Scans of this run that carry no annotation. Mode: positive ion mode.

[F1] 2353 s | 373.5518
m/z: 108.0465,109.0368,109.0671,119.0313,119.0735,122.0574,123.0679,125.0750,136.0607,136.1047,136.1393,137.0576,156.8894,160.0300,204.0609,204.1324,209.1080,209.8531,222.9254,227.8156,234.8680,240.8533,240.8832,251.0158,257.8390,264.8847,276.8448,279.7276,284.0323,300.1058,341.7931
Abundance: 40.7,7.1,3.9,11.3,11.0,35.9,7.2,10.4,100.0,20.5,6.8,18.2,16.0,3.4,15.9,2.8,3.6,13.2,6.6,4.4,3.9,9.4,7.6,2.8,15.5,9.6,19.2,7.7,11.1,3.3,3.3

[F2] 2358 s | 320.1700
m/z: 101.0379,101.0530,109.9817,118.9294,124.9932,128.9382,140.9426,144.9234,148.9079,148.9677,161.0182,161.1097,174.9472,180.8642,185.2352,186.9020,188.9028,197.8516,200.9258,202.9049,202.9691,203.9376,204.9120,212.7495,220.9135,233.1167,258.8394,292.0681,302.7899
Abundance: 6.7,6.8,32.6,3.3,13.3,35.5,9.9,8.5,3.2,3.2,24.2,3.2,38.9,14.8,11.6,4.3,11.7,10.0,5.9,100.0,4.0,3.2,17.4,3.0,18.5,3.2,4.3,4.2,14.7

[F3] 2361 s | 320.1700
m/z: 118.0589,156.8797,157.1642,172.8840,175.8664,202.9095,203.0216,203.1541,214.7553,220.9271,228.8406,248.2662,311.9926
Abundance: 53.9,14.4,20.3,14.3,5.5,100.0,5.5,11.8,5.7,49.0,7.3,6.5,5.4

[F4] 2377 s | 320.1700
m/z: 111.0636,116.9740,128.9455,136.0561,140.9517,144.9496,149.0161,149.0375,153.9383,157.8906,158.8597,158.9225,170.1155,176.9090,178.8759,184.8954,195.8601,202.9035,214.8664,231.8523,303.1779
Abundance: 14.4,10.6,23.2,5.6,16.6,5.5,15.5,8.8,11.9,35.7,6.9,29.0,7.5,44.8,23.9,40.6,19.9,100.0,10.8,10.1,6.6

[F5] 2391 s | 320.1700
m/z: 106.9768,109.0253,112.1096,116.8601,123.0664,128.9026,129.0629,134.9133,154.8671,163.0292,164.8383,184.8926,202.9066,203.0820,208.7894,213.8481,215.0801,215.8622,220.9185,225.1534,232.9037,262.7144,298.8773,305.9052
Abundance: 5.6,30.8,29.0,15.0,4.9,10.4,14.2,8.1,4.2,12.7,8.7,23.3,100.0,7.6,11.8,21.4,19.0,5.7,16.9,4.0,43.1,4.0,4.7,4.8

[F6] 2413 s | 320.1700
m/z: 100.0457,101.0082,118.0730,130.8911,134.8907,140.9169,141.8861,169.0905,180.2326,180.9192,184.9606,186.9208,202.8989,217.9198,220.9138,220.9642,238.8768,245.8865,245.9355,262.8845
Abundance: 100.0,5.9,58.5,9.3,33.2,6.7,58.2,16.7,5.7,39.6,4.6,12.0,40.9,6.6,24.9,6.6,4.7,22.0,6.5,21.7

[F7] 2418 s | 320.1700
m/z: 102.9958,103.0166,106.9481,116.9213,116.9417,130.9783,140.8643,142.8856,144.9142,146.9352,147.0436,150.0737,152.8987,184.8968,188.9299,202.9080,213.8656,255.7478,258.8764,297.2072,306.3459,318.1094
Abundance: 29.8,24.6,87.3,31.9,16.5,32.2,14.9,87.6,19.3,100.0,18.4,10.7,44.7,83.3,29.9,34.2,59.5,20.8,10.8,15.1,10.7,10.8

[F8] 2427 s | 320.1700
m/z: 101.8834,137.9349,140.9566,156.9080,157.9120,160.9190,165.8280,173.8803,174.8554,176.8597,186.9175,192.9306,197.8690,198.9395,200.9192,202.9095,202.9988,203.0951,219.7740,220.9057,232.8692,252.9513,258.8214,304.1955
Abundance: 3.1,14.6,12.2,6.2,7.3,3.8,13.4,9.9,23.3,3.1,11.7,24.4,20.1,6.2,10.9,100.0,3.8,3.2,9.1,10.5,26.0,3.7,9.2,3.1

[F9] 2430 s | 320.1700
m/z: 105.1040,113.9600,125.9045,125.9323,131.0662,138.9112,140.9480,141.8307,144.0681,156.8858,156.9242,160.0286,181.0576,198.8823,202.9017,203.9540,206.1319,225.1020,244.8823,256.8091,257.7354,260.8969,296.7434
Abundance: 2.9,31.0,12.0,4.4,17.4,13.0,3.5,4.8,9.8,14.9,5.8,3.4,2.5,6.3,100.0,3.4,4.6,2.4,17.0,9.8,2.9,4.8,2.5

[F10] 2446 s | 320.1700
m/z: 100.0454,109.9056,111.8889,112.8986,113.9629,116.9737,125.0667,128.0371,136.9311,140.9099,143.9926,158.9314,160.9017,184.8895,188.9194,189.1965,195.7710,195.8526,198.9173,201.9084,202.9072,215.0260,218.9521,253.8444
Abundance: 100.0,9.5,37.9,13.5,4.4,22.5,6.6,3.3,13.2,23.9,19.8,3.4,5.0,19.3,3.9,4.9,2.8,7.2,13.8,13.8,19.9,2.8,4.4,2.8

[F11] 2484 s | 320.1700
m/z: 112.9633,114.9378,117.0080,134.9128,134.9584,152.9087,156.9143,164.8269,172.8553,176.1917,181.0517,181.1076,186.8495,187.0452,188.9212,194.8217,197.8575,202.9103,204.9039,212.1779,212.8669,214.8704,223.2763,301.0188
Abundance: 10.7,5.5,28.8,39.5,35.5,5.7,100.0,19.9,41.7,5.3,24.7,6.9,8.6,5.5,13.0,5.6,10.9,33.4,10.7,7.5,70.0,18.2,5.4,5.3

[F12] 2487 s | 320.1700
m/z: 113.9713,114.9869,115.8613,115.8904,128.9444,133.0235,137.0597,149.8302,158.9158,159.9271,163.9436,164.9688,184.9060,190.8042,195.8447,202.9073,209.7513,217.9252,232.8621,232.8892,253.7441,266.8590,271.7384,282.7035,313.1059
Abundance: 81.0,15.1,38.3,12.6,23.3,98.0,6.3,12.9,100.0,8.9,20.0,31.8,17.2,7.8,21.0,88.8,5.6,27.0,9.5,9.5,5.3,34.2,12.2,7.5,5.3

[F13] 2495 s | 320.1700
m/z: 116.0502,122.9623,124.9543,124.9915,126.9254,134.8925,134.9566,136.9243,145.0302,145.1040,157.0178,160.9152,175.8287,188.9031,190.1657,201.9152,202.9121,203.1304,203.2038,210.8984,211.0703,212.9019,256.8269,256.9089,290.9343
Abundance: 4.9,29.3,27.4,4.1,3.4,12.0,3.6,5.5,40.6,3.8,23.9,4.8,21.3,16.6,4.9,4.1,100.0,3.6,3.6,36.8,4.8,5.0,22.6,3.5,3.5

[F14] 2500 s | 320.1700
m/z: 103.0713,112.9605,123.8943,125.9462,125.9776,126.0433,128.0582,130.8703,130.9269,136.9250,144.9149,149.8373,160.9055,164.8200,164.9634,166.1997,166.8431,172.8708,180.9305,181.1115,184.9066,198.9898,202.9113,215.8838,228.8362,244.8763,296.8192
Abundance: 5.4,16.8,9.2,42.8,18.3,4.7,42.1,43.6,8.5,22.7,27.2,7.9,11.1,11.7,6.4,4.7,5.4,32.8,10.6,5.4,16.4,18.2,100.0,9.0,4.6,23.7,26.9

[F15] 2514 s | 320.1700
m/z: 115.0004,128.8935,130.8654,142.9113,144.9089,149.9381,150.9674,189.8988,201.9170,202.9101,202.9943,220.8748,228.8100,232.8383,256.8214,256.8906,288.8344,299.7506,301.7395,314.7994
Abundance: 21.4,6.5,9.0,17.5,19.6,11.0,7.9,8.7,40.1,100.0,13.0,24.9,6.5,29.1,28.4,6.5,6.5,7.8,6.7,36.5

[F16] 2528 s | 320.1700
m/z: 100.9289,103.9978,106.9548,106.9902,113.9062,113.9996,119.0807,119.1104,120.8974,141.9585,166.8450,172.9293,184.9003,195.0684,199.1484,200.9077,219.0029,225.8838,227.7709,240.8685,296.7944,314.2617
Abundance: 18.5,39.7,17.2,5.4,23.9,5.4,51.2,15.0,6.6,25.0,17.4,32.8,23.3,6.7,21.8,8.6,6.5,100.0,5.6,7.5,5.6,5.4

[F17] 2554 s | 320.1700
m/z: 103.0655,103.1411,111.9942,120.9486,121.0752,127.9432,136.0618,156.8913,158.9748,164.9127,164.9404,174.1248,182.9188,183.1394,197.8512,201.9158,202.9050,203.9109,203.9497,214.8646,256.8218,284.0317,285.8113
Abundance: 6.7,6.6,33.8,100.0,7.1,10.4,29.5,55.8,8.1,13.4,12.1,6.6,8.8,5.9,26.5,15.4,46.3,8.9,10.7,38.7,17.3,5.6,7.7

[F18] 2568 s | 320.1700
m/z: 100.0466,125.0576,125.1011,132.9068,132.9512,140.9149,144.9007,153.9031,160.9097,172.8591,172.9001,174.9213,184.8955,184.9996,189.9137,202.9047,213.8456,224.9230,227.8487,229.7551,253.1881,257.1043,257.2890,257.8167
Abundance: 22.0,26.9,7.5,13.8,3.3,9.0,14.9,18.4,7.6,17.5,3.8,22.6,100.0,6.3,3.1,60.0,18.4,3.3,3.1,3.1,3.1,15.0,5.4,3.2

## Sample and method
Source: Homo sapiens
Acquired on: 6530 QTOF
Time: 1 h
Dataset: sildenafil human invitro metabolites as time
Tags: sildenafil, metabolism
